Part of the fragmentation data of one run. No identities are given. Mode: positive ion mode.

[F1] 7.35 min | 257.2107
Ion m/z	257.210	109.101	201.185	183.174	123.117	103.076	117.091	165.164	219.195	131.106	163.148	101.060
height	100	43	27	18	12	11	5	3	1	1	1	1

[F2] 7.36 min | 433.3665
Ion m/z	415.357	107.086	397.347	139.075	133.101	135.117	147.116	369.351	123.117	121.101	379.335	109.101	161.132	257.189	125.060	149.132	119.085	111.117
height	100	50	45	25	23	23	21	20	20	19	19	18	17	17	10	10	10	9

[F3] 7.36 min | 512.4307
Ion m/z	138.091	156.102	494.420	126.091	512.424	174.112	139.075	120.081	121.065	110.097	111.080	135.116	154.086	108.081	447.347	356.353
height	100	54	32	28	22	14	14	9	8	7	3	3	3	3	2	2

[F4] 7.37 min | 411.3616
Ion m/z	411.364	393.352	109.101	109.065	161.132	159.117	157.101	147.116	145.101	107.086	123.117	135.117	121.101	291.125	149.132	127.075	133.101	119.086
height	100	78	56	52	50	36	35	35	34	31	30	30	28	28	25	23	21	21

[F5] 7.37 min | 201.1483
Ion m/z	201.148	127.112	145.122	109.101	103.076	101.060
height	100	68	39	33	10	2

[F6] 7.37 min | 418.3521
Ion m/z	257.211	201.148	127.112	383.315	109.101	183.174	145.122	201.184	229.180	123.117	103.076	165.164
height	100	96	38	30	24	18	9	7	5	3	2	2

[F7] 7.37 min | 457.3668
Ion m/z	439.356	411.362	243.210	137.132	301.216	175.148	393.351	421.346	303.231	123.117	221.153	109.101	245.226	315.231	121.101	343.263	289.215	135.117
height	100	49	41	31	26	17	16	15	14	14	10	10	8	8	6	6	6	6

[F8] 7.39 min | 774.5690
Ion m/z	234.097	173.044	206.102	188.091	127.039	170.081	216.086	109.029	198.076	191.055	145.049	285.242	184.073	313.273	156.065	523.475	114.055	101.024
height	100	69	50	31	31	29	25	18	18	14	14	11	11	10	9	4	4	4

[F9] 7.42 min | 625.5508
Ion m/z	115.087	351.300	333.289	352.284	369.310	116.071	237.221	371.327	133.097	159.076	305.294	141.066
height	100	17	11	10	8	8	5	4	3	3	3	2

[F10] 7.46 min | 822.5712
Ion m/z	822.569	594.360	540.314	566.329	568.346	314.120	751.538	256.079	285.243	173.044	127.039
height	100	56	48	32	19	4	4	3	2	2	2

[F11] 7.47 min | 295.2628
Ion m/z	245.226	263.237	109.101	133.101	147.117	149.132	161.132	121.101	163.148	123.117	135.117	175.148	107.086	119.086	111.117	189.163	105.070	137.132
height	100	55	50	42	39	38	37	34	31	30	30	28	28	27	26	21	20	15

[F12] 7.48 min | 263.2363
Ion m/z	263.236	245.226	109.101	133.101	123.117	147.117	121.101	161.132	135.117	119.086	163.148	175.148	149.132	165.164	107.086	137.132	105.071	189.163
height	100	94	53	38	30	30	28	25	22	20	20	20	19	17	15	15	11	10

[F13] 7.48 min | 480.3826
Ion m/z	421.346	439.358	327.268	381.315	403.334	313.252	393.314	109.101
height	100	67	20	9	6	5	4	3

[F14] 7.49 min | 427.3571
Ion m/z	427.356	409.345	191.106	109.101	287.200	175.112	173.096	137.132	107.086	135.117	123.117	391.334	121.101	269.190	147.117	159.116	247.242	133.101
height	100	51	38	29	28	22	19	16	14	14	12	12	11	10	9	9	9	9

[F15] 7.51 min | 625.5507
Ion m/z	115.087	351.300	333.290	352.284	369.311	116.071	237.221	133.097	143.106	371.328	141.065	159.076	305.294
height	100	19	11	10	8	8	6	4	3	3	3	3	3

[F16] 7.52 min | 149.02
Ion m/z	149.023	105.034	121.029	131.049	107.086	121.101	111.044
height	100	38	17	3	1	1	1

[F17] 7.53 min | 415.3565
Ion m/z	415.356	397.346	379.335	175.112	159.117	109.101	157.101	135.117	253.195	123.117	107.086	147.117	121.101	145.101	271.205	173.132	163.111	229.159
height	100	27	13	9	5	5	4	4	4	3	3	3	3	3	3	3	3	3

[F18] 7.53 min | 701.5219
Ion m/z	560.501	658.477	334.271	578.511	701.515	348.287	538.518	321.060	120.966	164.008	322.064	184.073
height	100	48	38	22	20	17	8	7	7	7	6	4

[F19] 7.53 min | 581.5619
Ion m/z	308.294	325.321	343.331	326.305	115.087	143.107	310.310	327.336	581.560	254.247	563.553	237.221	144.110
height	100	57	32	18	10	8	7	7	5	3	3	3	3

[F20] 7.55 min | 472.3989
Ion m/z	111.081	153.091	135.080	123.117	389.833	109.102	335.018	433.937	241.058	113.060
height	100	53	52	9	7	7	7	6	6	6

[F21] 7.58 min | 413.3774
Ion m/z	395.367	159.117	161.132	173.132	213.164	147.117	255.210	199.148	145.101	133.101	109.101	413.380	177.127	187.148	135.117	149.132	105.070	201.164
height	100	89	46	37	33	30	28	24	24	21	21	20	19	19	18	18	18	16

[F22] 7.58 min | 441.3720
Ion m/z	423.362	405.351	109.101	121.101	135.117	175.148	107.086	133.101	123.117	311.273	149.133	161.132	177.163	193.158	163.148	189.164	191.180	219.174
height	100	52	42	32	31	29	24	21	21	19	19	18	17	16	16	15	15	15

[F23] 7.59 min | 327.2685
Ion m/z	121.101	109.101	327.270	133.101	175.148	107.086	205.158	241.195	147.117	159.117	123.117	119.086	189.164	135.117	231.173	201.163	173.132	187.147
height	100	91	78	60	51	49	44	40	31	28	28	28	27	26	25	25	24	24

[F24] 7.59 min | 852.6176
Ion m/z	234.097	173.044	206.102	188.092	127.039	170.081	198.076	216.086	109.029	145.050	191.055	339.288	337.272	156.064	133.085	219.007	631.034	159.116
height	100	62	40	33	32	29	20	20	16	14	12	6	6	4	4	3	3	3

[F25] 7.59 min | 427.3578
Ion m/z	427.356	381.352	159.117	409.346	147.116	109.102	145.101	324.326	123.116	135.117	133.101	149.133	137.132	161.133	163.148	121.101	241.194	115.075
height	100	71	50	42	39	37	35	33	31	26	24	24	23	23	22	21	21	20

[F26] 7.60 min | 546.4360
Ion m/z	227.128	189.112	125.096	341.304	245.138	511.399	109.101	135.080	149.829	284.257	105.846
height	100	57	53	51	47	46	10	6	5	4	4

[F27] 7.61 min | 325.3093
Ion m/z	135.117	149.132	139.112	163.148	121.101	153.127	167.143	125.096	109.102	111.081	107.086	177.163	115.076	181.159	111.117	129.091	123.117	143.107
height	100	94	92	91	77	77	66	61	60	58	56	53	49	42	38	37	36	29

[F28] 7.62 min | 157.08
Ion m/z	115.964	157.084	133.975	139.111	139.075	121.101	111.081
height	100	28	17	6	4	4	2

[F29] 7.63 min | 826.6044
Ion m/z	234.097	173.044	826.601	206.102	188.091	127.039	216.086	170.081	198.076	191.055	109.029	550.652	279.957	439.144	145.049	145.865	109.101	305.252
height	100	62	53	45	31	25	20	19	10	9	8	5	5	5	5	5	5	5

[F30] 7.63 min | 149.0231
Ion m/z	149.023	121.028	105.034	111.045	131.049
height	100	15	8	1	1

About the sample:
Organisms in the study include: Homo sapiens, Felis catus
MS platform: qExactive
Study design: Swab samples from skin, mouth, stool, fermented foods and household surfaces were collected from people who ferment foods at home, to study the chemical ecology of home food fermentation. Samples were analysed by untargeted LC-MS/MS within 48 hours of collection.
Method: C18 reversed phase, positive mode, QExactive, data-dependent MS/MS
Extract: 70% methanol swab extract
Title: Fermentation Festival Samples GNPS
